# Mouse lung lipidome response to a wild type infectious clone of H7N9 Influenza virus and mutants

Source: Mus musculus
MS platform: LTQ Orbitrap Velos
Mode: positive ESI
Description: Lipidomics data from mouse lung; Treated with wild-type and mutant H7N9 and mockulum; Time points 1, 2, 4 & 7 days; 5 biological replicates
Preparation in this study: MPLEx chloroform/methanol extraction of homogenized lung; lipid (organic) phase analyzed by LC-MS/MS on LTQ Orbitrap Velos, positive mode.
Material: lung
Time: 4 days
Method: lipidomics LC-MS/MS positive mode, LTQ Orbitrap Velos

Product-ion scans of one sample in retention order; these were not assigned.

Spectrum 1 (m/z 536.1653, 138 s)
   Product m/z         Height
      503.1043            2.7
      415.0371           45.2
      399.0042            1.2
      359.0291           16.4
      355.0707            2.1
      344.9765           23.0
      341.0182            9.8
      326.9659            6.6
      299.0621          100.0
      297.0810            1.5
      281.0515           76.2
      239.0953            6.2
      225.0427            3.8
      223.0636           11.1
      221.0844           11.7
      167.0555           14.0
      149.0450           55.9
      147.0658            3.8

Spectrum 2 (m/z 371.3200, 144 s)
   Product m/z         Height
      355.1057           31.1
      354.2858            2.0
      353.2888           12.7
      337.2841            2.4
      330.9980            2.2
      330.0097            4.1
      329.0875           20.2
      312.1354            2.4
      311.2224            2.7
      295.0341            2.3
      260.0165            2.2
      259.1599          100.0
      241.1606           28.8
      227.2256            1.7
      195.0510            6.4
      146.9853           27.1
      129.0941           31.2
      111.1062            7.5

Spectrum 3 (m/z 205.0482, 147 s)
   Product m/z         Height
      188.1585            2.3
      187.1769           11.3
      186.1925            1.3
      177.1242            8.8
      164.9590            1.7
      163.9980          100.0
      161.0077            4.9
      158.9783            1.4
      146.0623            2.9
      145.0605           11.8
      143.9548            2.2
      143.1389            1.8
      141.9957            3.3
      126.9894            1.5
      123.1260            6.3
      113.0620            3.4
      109.1114            3.4

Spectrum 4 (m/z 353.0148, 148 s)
   Product m/z         Height
      336.2850           11.8
      335.3272          100.0
      334.0561            7.2
      312.7128            6.5
      311.9187           20.2
      309.0199            5.2
      293.0731           15.0
      290.2041           16.0
      289.1160           11.4
      287.3538            6.5
      252.2584            6.9
      249.0732            5.3
      247.2964           11.4
      195.0962            5.5
      191.1401           11.1
      167.1721            5.4
      151.1308           12.1
      123.0304           10.4

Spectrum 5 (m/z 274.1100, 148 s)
   Product m/z         Height
      274.1059           18.2
      232.9254            1.3
      231.0636            3.7
      214.0849            7.8
      214.0667            1.6
      203.0325          100.0
      201.0167            9.4
      196.1124            1.0
      116.9683            1.3
       98.9755           10.1

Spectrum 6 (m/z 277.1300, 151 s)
   Product m/z         Height
      260.1390            5.9
      259.2565           38.2
      245.1163            4.7
      240.8786            4.0
      236.8251            6.6
      235.8529           10.8
      234.9640            4.6
      233.9721            4.6
      232.9754           19.8
      230.9088            6.7
      221.1463            3.9
      216.9656           10.3
      205.9995           13.1
      205.1366           17.3
      203.0262          100.0
      199.1778            3.2
      191.1930           12.1
      169.0764            3.7

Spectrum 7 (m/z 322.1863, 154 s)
   Product m/z         Height
      305.1468           10.7
      304.2120           17.3
      298.8842            4.5
      280.7386            6.2
      277.8865            3.0
      277.0947          100.0
      276.1447            7.2
      264.8451            5.3
      263.2410            3.3
      262.3174            4.5
      259.2294            5.9
      244.1442            3.5
      241.1459            2.1
      209.0870            2.1
      162.0248            3.9
      152.0615            2.2
      150.1235            2.9
       81.0617            3.8

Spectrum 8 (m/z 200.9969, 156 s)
   Product m/z         Height
      185.0332            5.7
      177.9808           29.5
      175.0381            4.5
      173.9935            6.1
      170.0101            6.6
      160.0139           13.8
      159.9703          100.0
      159.0066           16.7
      157.0272           38.9
      142.0038           22.2
      139.9881            4.0
      136.9542            6.4
      133.9910            8.9
      125.9724            4.6
      118.9675           18.5
      115.9805            7.7
      114.1153            4.5
      100.9570            9.0

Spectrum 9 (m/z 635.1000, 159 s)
   Product m/z         Height
      627.5568            2.9
      618.1169            4.4
      617.1541           61.4
      571.4396            3.3
      554.6594            6.4
      553.2753            6.0
      537.2079            4.0
      524.1541            3.2
      501.1051           10.0
      500.0133          100.0
      482.0478            5.3
      402.2177            3.0
      348.1861            3.5
      330.0959            8.7
      307.1832            3.1
      306.0817           93.1
      288.0496           21.7
      136.0953            5.2

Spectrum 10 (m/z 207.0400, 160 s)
   Product m/z         Height
      190.1081           40.2
      180.0961           42.4
      165.9396           68.8
      165.1522           66.7
      163.1236          100.0
      161.0463           36.1
      146.9761           14.9
      133.0328           38.7
      123.1125           53.5
      110.0261           69.6

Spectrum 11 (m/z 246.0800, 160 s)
   Product m/z         Height
      203.0325          100.0
      201.0169           18.1
      186.0536           12.6
      171.0175            1.1
      159.0426            2.2
      159.0064            1.5
      158.0223           10.8
      157.0268            1.2
      143.0108            1.2
      140.9957            1.0

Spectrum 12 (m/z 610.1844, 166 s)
   Product m/z         Height
      565.2737            2.5
      509.2126            3.8
      489.0536            2.3
      453.1484            2.7
      418.9960            7.8
      415.0379           10.2
      400.9855           10.5
      355.0703          100.0
      344.9769            5.1
      299.0621           19.2
      285.0099           30.1
      281.0514           15.4
      266.9993            4.0
      239.0950           11.6
      225.0431            2.3
      221.0845           28.8
      167.0555            3.3
      149.0450           16.9

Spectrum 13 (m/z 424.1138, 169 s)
   Product m/z         Height
      407.3017           22.9
      406.1896           19.3
      405.2703            2.3
      393.1339            1.5
      392.0502          100.0
      388.2088            1.8
      380.2047            7.7
      379.1970            7.2
      378.2462            4.9
      374.0729            1.9
      366.1204            1.4
      361.2043            5.1
      343.3908            1.4
      314.0710           48.7
      306.0117           17.7
      287.7785            2.3
      282.0703            2.4
      209.9940           23.6

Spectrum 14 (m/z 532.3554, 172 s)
   Product m/z         Height
      532.3560            4.9
      487.2978           26.6
      431.2353           76.1
      375.1728          100.0
      319.1104            3.9

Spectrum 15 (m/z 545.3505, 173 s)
   Product m/z         Height
      536.8896           21.7
      528.4068           92.9
      527.5208           27.8
      526.9081           55.3
      513.2957           29.3
      510.4094           41.7
      500.4189          100.0
      489.4593           41.4
      485.3687           21.8
      482.3188           70.9
      479.4906           20.6
      429.9956           19.2
      395.3800           22.1
      368.3641           19.7
      363.4318           22.0
      351.3669           20.8
      314.2046           21.4
      279.2872           23.7

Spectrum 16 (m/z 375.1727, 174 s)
   Product m/z         Height
      375.1728           17.8
      319.1100           85.3
      263.0471          100.0

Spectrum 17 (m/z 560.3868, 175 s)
   Product m/z         Height
      543.3406           34.3
      542.2893           48.9
      525.4438            3.3
      518.3798            2.6
      515.2994           17.7
      502.4449            4.6
      497.4396           22.1
      488.2420            3.4
      487.3061          100.0
      486.4049            4.0
      479.3597           11.0
      435.4014            5.7
      433.2650            7.0
      431.2582           13.8
      417.2942            3.6
      406.3766            2.7
      393.4331            3.9
      388.3414           10.9

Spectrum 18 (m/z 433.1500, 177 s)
   Product m/z         Height
      424.7370            3.5
      416.2718            3.2
      415.2361            8.3
      378.1196            1.7
      377.0677          100.0
      376.3041           11.1
      375.2317            1.6
      335.1683           14.5
      322.9249            2.1
      320.9836           34.4
      279.0775           30.0
      271.1288            2.5
      244.9378           11.3
      226.9929            2.5
      222.9867            7.7
      215.0577            8.8
      187.0875            1.5
      159.0684            2.0

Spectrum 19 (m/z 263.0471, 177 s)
   Product m/z         Height
      246.1694           13.2
      245.1320          100.0
      244.2841           16.8
      235.1934            4.9
      233.0356            4.8
      231.1692            4.6
      227.1866           10.5
      221.0565           17.3
      207.0771            6.3
      205.0970            8.6
      203.1357            5.8
      187.1348            5.8
      163.0679            5.8
      161.1149            4.8
      151.1837            4.9
      137.0710            6.5
      135.0584            7.7
      109.0558            6.8

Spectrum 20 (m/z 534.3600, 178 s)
   Product m/z         Height
      534.3538            8.0
      489.3039           42.7
      488.3018            5.5
      433.2410          100.0
      432.2388           41.0
      431.2370            3.7
      377.1787           98.9
      376.1757           77.5
      375.1702           20.1
      368.7850            2.6
      320.1134            2.9
      303.8701            2.3
      222.2540            2.6
      167.9158            1.9
      165.0319            3.1
      145.0360            2.2
      132.8903            2.8

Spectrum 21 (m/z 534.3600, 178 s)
   Product m/z         Height
      517.3007            4.4
      516.2493            5.0
      502.0722            1.0
      490.0009            6.1
      489.3403          100.0
      488.3981           26.2
      487.4057            2.8
      471.3269            1.3
      433.2938           19.6
      432.2959           10.0
      431.3566            1.6

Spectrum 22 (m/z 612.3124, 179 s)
   Product m/z         Height
      487.2982           10.3
      431.2357           50.6
      375.1729          100.0
      357.0686            1.6
      319.1100            6.7
      126.0222            3.7

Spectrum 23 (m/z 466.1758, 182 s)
   Product m/z         Height
      464.1375            5.4
      449.1482            8.5
      410.1187            8.8
      410.0688           12.9
      403.4558            4.1
      393.0871          100.0
      354.0052            6.5
      352.9942            3.9
      337.0233           29.8
      298.1576            4.9
      260.0165            7.2
      259.0127           21.2
      214.0558            6.6
      213.0526           22.9
      199.8773            4.2
      196.0453            4.7
      142.1848            4.1
      126.0220            6.7

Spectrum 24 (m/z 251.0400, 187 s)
   Product m/z         Height
      233.1896            1.5
      137.0653            1.2
      136.0619            1.0
      126.0221          100.0
      108.0116            2.8
       98.9843            2.9

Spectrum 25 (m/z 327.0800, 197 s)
   Product m/z         Height
      318.3321            1.1
      310.2159            2.8
      309.2063           10.4
      308.2272            1.9
      291.0525            1.7
      283.1788            1.7
      267.1556            1.8
      265.1559            1.1
      253.1598            1.5
      251.0195          100.0
      239.1772            2.8
      227.0280            1.2
      221.1353            4.4
      177.0844            7.4
      174.9562           10.9
      133.0144           12.8
       89.0535            3.6

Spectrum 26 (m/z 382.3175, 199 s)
   Product m/z         Height
      365.3206           19.7
      364.2831           35.6
      354.2310            2.4
      350.1248            3.5
      347.2092            5.5
      340.1227            2.6
      338.1847           36.2
      337.1818           29.7
      336.3233            5.0
      324.2348            2.4
      323.2813            2.8
      322.3844            3.2
      319.2961            2.8
      283.2021            1.6
      279.0640            1.9
      220.1766            1.8
      175.0578           45.6
      103.0650          100.0

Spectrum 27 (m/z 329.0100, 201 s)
   Product m/z         Height
      323.3873            1.4
      285.1472            1.5
      256.1202            2.1
      252.0504            1.9
      234.0399            4.6
      233.0347            2.6
      230.1058            1.9
      203.7922            1.6
      184.2274            1.3
      176.9889            3.3
      174.9923            5.1
      154.0725            2.3
      151.1930            1.4
      134.0899            1.5
      133.0859            2.5
      116.0708            3.1
      100.9883            1.8
       98.9844          100.0

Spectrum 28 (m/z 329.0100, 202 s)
   Product m/z         Height
      312.2049            3.4
      311.1857           11.6
      310.2862            5.0
      292.9956            4.4
      285.1229            5.6
      284.1354           42.8
      283.1463           61.7
      269.0725            4.2
      262.9789            4.4
      258.2371            2.4
      257.2181            4.9
      255.2220            2.9
      254.0310            2.8
      252.9332          100.0
      250.9262           55.2
      247.0295            5.5
      176.9833            6.8
      174.8656            9.2

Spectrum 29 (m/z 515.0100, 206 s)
   Product m/z         Height
      478.9895            2.4
      428.1899            2.9
      423.4379            2.8
      410.9253            2.7
      394.9798            2.7
      286.9914            2.4
      268.9984           12.4
      254.9180            5.9
      239.0202            2.5
      202.9689            5.2
      186.9954          100.0
      144.9270            4.5
      120.9661            9.0
      104.9925           77.7
      104.1071            4.3

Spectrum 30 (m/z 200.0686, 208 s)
   Product m/z         Height
      200.0685          100.0
      176.9891           16.5
      175.9855            8.9
      158.9791           54.2
      158.9681            8.6
      157.9747           36.4
      140.9950           57.0
      135.9561            1.7
      134.9587            2.4
      132.9993            2.8
      131.9957            3.7
      117.9751            5.0
      116.9722           11.7
      114.9843            3.5
      113.9851            3.3
       99.9647            2.3
       98.9753            4.0
       98.9617            4.7

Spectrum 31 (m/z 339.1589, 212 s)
   Product m/z         Height
      322.8695            8.8
      322.0705           13.5
      321.1045           65.6
      309.0372            7.1
      307.1109            7.3
      303.2502            9.6
      297.9811           29.1
      297.0311            7.8
      295.8289            6.2
      294.9064           34.6
      294.0393            7.1
      293.2480           24.5
      280.0006           11.7
      279.0382           10.0
      256.8924           18.1
      162.9568            4.4
      139.0810            6.8
      104.1277          100.0

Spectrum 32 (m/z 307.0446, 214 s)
   Product m/z         Height
      307.0442           78.2
      289.9132           31.0
      285.0320            1.9
      265.9114            7.4
      264.9340            4.2
      263.2509            2.1
      247.9024            5.5
      246.9996            3.0
      230.9010            4.4
      209.0405           10.0
      207.0426            3.9
      195.7784            2.1
      190.0221            2.1
      175.0019          100.0
      142.0657            1.7
      118.9697            1.6
       99.1083            1.8
       95.8814            1.8

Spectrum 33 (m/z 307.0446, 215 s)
   Product m/z         Height
      275.0925            3.2
      266.0142            9.9
      264.8804            2.8
      262.9545            3.8
      261.3110            3.4
      251.0202            2.4
      249.0253            3.6
      248.0575            4.1
      247.0219           31.8
      221.1397            3.7
      212.9441            2.7
      209.0354            4.5
      190.8893            4.3
      177.1907            3.5
      174.9602          100.0
      167.1797            3.1
      158.9700            4.4
      141.1324            6.1

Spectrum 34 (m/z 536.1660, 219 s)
   Product m/z         Height
      503.1086            2.1
      415.0371           41.8
      359.0289           15.6
      355.0695            2.3
      344.9767           23.8
      341.0182           10.3
      326.9657            5.4
      299.0621          100.0
      297.0834            1.5
      283.0331            1.6
      281.0515           75.7
      239.0949            4.8
      225.0429            4.1
      223.0636           10.1
      221.0843           13.2
      167.0556           13.0
      149.0450           59.0
      147.0657            2.8

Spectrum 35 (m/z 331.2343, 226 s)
   Product m/z         Height
      256.1917           12.0
      199.1018           17.9
      187.1023            8.9
      185.1389          100.0
      116.0536            1.1
      110.0952            1.0

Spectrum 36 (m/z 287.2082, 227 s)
   Product m/z         Height
      270.1570            6.8
      269.1779            3.3
      255.8120            6.1
      255.1475          100.0
      243.1578            1.4
      227.1041            2.0
      205.0561            1.2
      187.0912            1.2
      177.0295           11.3
      172.1859            1.8
      155.0702           13.9

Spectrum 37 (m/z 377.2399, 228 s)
   Product m/z         Height
      360.2387           18.6
      359.2466            4.4
      346.1033            5.2
      345.2233          100.0
      333.2794            2.1
      317.1977            1.1
      314.1197            1.9
      313.1799           42.2
      282.0109            1.3
      281.2313            5.5
      279.1318            1.5
      262.2056            3.5
      245.2469            9.0
      237.2215            3.5
      187.1030           44.1
      155.1313            2.9
      116.0152           12.9
       88.0591            1.6

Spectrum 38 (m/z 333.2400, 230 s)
   Product m/z         Height
      315.2600            1.0
      301.2188            1.3
      258.2567           12.6
      257.2009           15.4
      256.1738            5.4
      201.0957           11.9
      200.0901           13.3
      199.1199            7.6
      189.1281            4.5
      188.0878            7.4
      187.1091           63.9
      186.0910          100.0
      185.1068           70.3
      116.0795            1.2
      111.0741            1.1
      110.1065            1.3

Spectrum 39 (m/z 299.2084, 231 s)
   Product m/z         Height
      299.2045            2.7
      282.1619            1.3
      281.0968            5.9
      267.1532            8.5
      256.1440           12.0
      224.2136            1.2
      210.1546            2.5
      199.1326            1.9
      198.1269          100.0
      184.1249            3.9
      155.0878           12.3

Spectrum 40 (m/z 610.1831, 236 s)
   Product m/z         Height
      425.3268            2.0
      418.9950            6.5
      415.0379            8.7
      400.9847           11.2
      355.0702          100.0
      344.9767            4.7
      341.0188            1.4
      326.9640            1.4
      299.0622           21.3
      285.0100           30.6
      281.0516           15.2
      266.9987            4.1
      239.0950           11.9
      225.0445            2.2
      221.0845           28.8
      184.0739            1.9
      167.0555            3.8
      149.0450           16.6

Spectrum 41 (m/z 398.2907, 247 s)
   Product m/z         Height
      381.2791           33.9
      380.2073           67.7
      371.2646            9.3
      370.0851            8.6
      366.2457           19.5
      363.2645           14.6
      362.2281           13.4
      356.9273           11.7
      354.2838           60.3
      353.2108          100.0
      340.3181           13.9
      335.1751           87.3
      325.3279           41.3
      322.9850            8.0
      317.1621           44.2
      299.1720           10.8
      266.1929           12.8
      187.0723            8.5

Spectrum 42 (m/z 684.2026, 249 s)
   Product m/z         Height
      475.0015            5.0
      429.0893           30.9
      418.9942            5.3
      400.9859            5.7
      359.0290          100.0
      355.0702           52.2
      344.9740            2.9
      341.0187           55.8
      299.0627           13.4
      295.1062            2.6
      285.0097           19.4
      281.0516           12.3
      239.0950           16.9
      225.0432           25.6
      223.0633            4.5
      221.0845           32.6
      167.0558            5.9
      149.0451           25.5

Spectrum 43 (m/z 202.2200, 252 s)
   Product m/z         Height
      192.8786            3.1
      185.0713           25.0
      184.0654           31.2
      170.0333          100.0
      161.9922            6.6
      160.9893           14.9
      159.9867            1.7
      158.1819            1.5
      157.0627            4.8
      154.9597            1.4
      153.1372            1.4
      145.9465            2.9
      142.0917           41.0
      132.0068            1.1
      128.9811            3.6
      113.1425            1.3

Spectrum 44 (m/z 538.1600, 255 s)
   Product m/z         Height
      417.0361           22.2
      361.0253           12.5
      346.9750           38.4
      345.9757           11.8
      344.9757           18.0
      343.0184           10.7
      328.9632           11.8
      301.0593           86.8
      300.0628           34.6
      299.0624           79.9
      283.0487           68.6
      282.0513           23.4
      281.0515           58.3
      221.0840           13.1
      167.0555           22.4
      151.0416           29.1
      150.0443           15.6
      149.0450          100.0

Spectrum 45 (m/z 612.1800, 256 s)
   Product m/z         Height
      420.9938           10.1
      417.0356           11.1
      402.9838           15.8
      357.0679          100.0
      356.0706           41.1
      355.0703           65.1
      301.0584           14.1
      299.0624           18.0
      287.0066           19.1
      286.0099           12.8
      285.0100           23.0
      283.0486            9.0
      281.0515           14.1
      239.0952           13.6
      223.0803           12.5
      222.0853           12.3
      221.0847           24.6
      149.0452           19.7

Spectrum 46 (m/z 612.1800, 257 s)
   Product m/z         Height
      595.2052            9.8
      594.2058            6.2
      579.1065           10.4
      526.5006            3.0
      506.4464            4.0
      485.4849            3.1
      427.3704            4.6
      373.0841            7.3
      371.1620            3.2
      357.7983            3.5
      357.0364          100.0
      356.0526           43.1
      355.0615           56.6
      282.9997            3.2
      282.1587            3.3
      281.0736            6.4
      223.0596            3.0
      221.0665            4.4

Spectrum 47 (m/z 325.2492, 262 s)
   Product m/z         Height
      308.2202           58.6
      307.2495           35.7
      291.1066           10.7
      290.1853          100.0
      289.3384            1.8
      273.1354           15.5
      272.1594           22.4
      265.0202            1.1
      264.2367            2.1
      262.2037            3.3
      255.1698           10.0
      247.1495            1.7
      229.2004            2.0
      178.1637            1.1
      175.1226            1.1
      171.1778            4.9
      163.1714            1.1
      154.0375            2.6

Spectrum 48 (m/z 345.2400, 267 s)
   Product m/z         Height
      345.2413           65.9
      327.2304            4.0
      203.1656           99.4
      202.1633           88.8
      201.1601           76.3
      200.1476            9.6
      199.1443            9.7
      198.1335            2.8
      197.1273            2.2
      187.1338            1.8
      185.1273            4.0
      160.1158            2.8
      159.1110            1.9
      156.9578            1.7
      130.0860            3.3
      118.0747           29.0
      117.0740           60.6
      116.0707          100.0

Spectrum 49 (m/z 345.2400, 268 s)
   Product m/z         Height
      327.2586            3.9
      270.1890            3.8
      269.2203            1.1
      203.1176          100.0
      202.1147           98.7
      201.1096           82.2
      200.1007           11.6
      199.0766            8.4
      161.0753            1.1
      160.0853            1.7
      159.0622            1.6
      117.0926            1.7
      116.0327            2.3

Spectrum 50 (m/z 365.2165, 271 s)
   Product m/z         Height
      348.0612           12.6
      347.2390           88.1
      333.2716           18.0
      329.2159            4.9
      324.0414            5.5
      323.1408            9.4
      319.9832           63.8
      306.2217           10.7
      305.2300            9.9
      302.0474            7.6
      291.0360            7.4
      278.1652            6.7
      263.2755            5.7
      252.2725            8.8
      237.1850            5.8
      207.0872            6.2
      174.0843          100.0
      155.0642           13.5

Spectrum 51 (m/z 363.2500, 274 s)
   Product m/z         Height
      346.2126           13.6
      345.3259           61.6
      331.2105            8.8
      327.2187           16.5
      318.2218            6.4
      303.2649            3.8
      300.1711            3.1
      299.2915            3.0
      289.1033            4.4
      274.3063            3.9
      265.2244           24.7
      248.0514            3.6
      247.0454          100.0
      225.1219            2.8
      199.0958            4.6
      181.2061            3.3
      149.0026           19.5
       99.0837           40.7

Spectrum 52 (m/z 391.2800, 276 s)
   Product m/z         Height
      373.2437            6.8
      359.1858            2.1
      346.1993            2.4
      328.1898            1.8
      291.1805            1.7
      290.1379           14.6
      289.1928            9.7
      288.1820            4.9
      279.1193          100.0
      260.9283           18.1
      259.0026            2.2
      246.9715            1.9
      243.1999            1.8
      201.1259            2.2
      199.2251            1.8
      166.9277           21.8
      148.9544           90.2
      113.0489           32.1

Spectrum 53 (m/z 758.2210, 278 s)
   Product m/z         Height
      429.0844           15.7
      415.0373           54.0
      359.0295           78.2
      355.0697           38.9
      344.9788           16.0
      343.2322           10.2
      341.0186           51.9
      299.0620          100.0
      285.0097           12.7
      281.0511           89.4
      266.9984            6.6
      247.8307            6.5
      239.0934           13.0
      225.0427           38.8
      221.0841           49.5
      184.0732           49.1
      167.0559           20.6
      149.0451           67.4

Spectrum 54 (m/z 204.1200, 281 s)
   Product m/z         Height
      193.9795            2.6
      188.8895            3.1
      187.0931          100.0
      186.1271            8.5
      174.1767            1.5
      169.0887            2.1
      162.0626            4.8
      157.9306            5.1
      155.0647            2.0
      147.9550            1.5
      145.0587           55.4
      144.1259            1.3
      143.0127            2.3
      142.1343            1.0
      133.0367           11.1
      130.0566            2.4
      117.9713            2.2

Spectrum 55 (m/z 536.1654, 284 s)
   Product m/z         Height
      503.1077            2.8
      415.0371           46.4
      359.0290           15.0
      355.0708            2.8
      344.9765           23.5
      341.0180            9.6
      326.9667            5.9
      299.0621          100.0
      297.0823            1.2
      283.0295            1.8
      281.0515           76.3
      239.0947            6.1
      225.0428            3.3
      223.0637            9.8
      221.0845           12.3
      167.0554           13.5
      149.0450           56.1
      147.0660            3.7

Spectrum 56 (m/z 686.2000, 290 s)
   Product m/z         Height
      668.4703            5.8
      654.3762            5.5
      650.6425            6.0
      623.4121            8.5
      605.4207            5.6
      491.0410            5.7
      447.2343            6.3
      432.0832            6.3
      431.0823          100.0
      430.1025           36.7
      429.1158           46.0
      371.0762            5.6
      357.0365           19.3
      356.0934            5.4
      355.0310           20.4
      342.9485           11.6
      342.1420            7.6
      341.0138            9.5

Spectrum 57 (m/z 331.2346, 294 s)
   Product m/z         Height
      313.2164            2.1
      271.2353            2.2
      256.1201           12.2
      254.9308            2.4
      253.0072            5.4
      199.0420           19.6
      187.0655           10.8
      185.0886          100.0
      110.1015            1.1

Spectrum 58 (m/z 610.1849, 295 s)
   Product m/z         Height
      489.0533            1.7
      425.3266            4.6
      418.9953            6.6
      415.0368            8.5
      400.9850            9.7
      355.0701          100.0
      344.9760            4.9
      339.0405            1.5
      299.0621           20.5
      285.0099           29.1
      281.0512           15.4
      268.9793            1.5
      266.9993            3.8
      239.0949           14.0
      225.0428            2.1
      221.0843           26.0
      167.0553            3.7
      149.0450           17.1

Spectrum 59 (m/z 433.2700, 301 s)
   Product m/z         Height
      416.3683            3.0
      415.1642            6.2
      402.1566            1.6
      401.1857           46.7
      388.1951            3.2
      370.2584            1.6
      322.8957           16.7
      320.9460           19.4
      318.9184            4.6
      293.1297            3.0
      289.1393            3.3
      275.0395            3.9
      210.9720            2.5
      208.8668            1.2
      199.1039          100.0
      141.1046            1.5
      130.0535            1.8
      127.1271            2.2

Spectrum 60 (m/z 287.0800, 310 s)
   Product m/z         Height
      271.1339            5.0
      270.1855           26.0
      269.1923           49.8
      255.2273           18.4
      254.3096            4.7
      245.2003           11.6
      228.0689            5.4
      227.0598            9.9
      225.0917            7.2
      224.1895            5.9
      223.2321            5.2
      205.0604            4.7
      202.0974            5.7
      187.1484           22.3
      186.1780           17.0
      185.2201            4.7
      177.9255            5.3
      177.0260          100.0
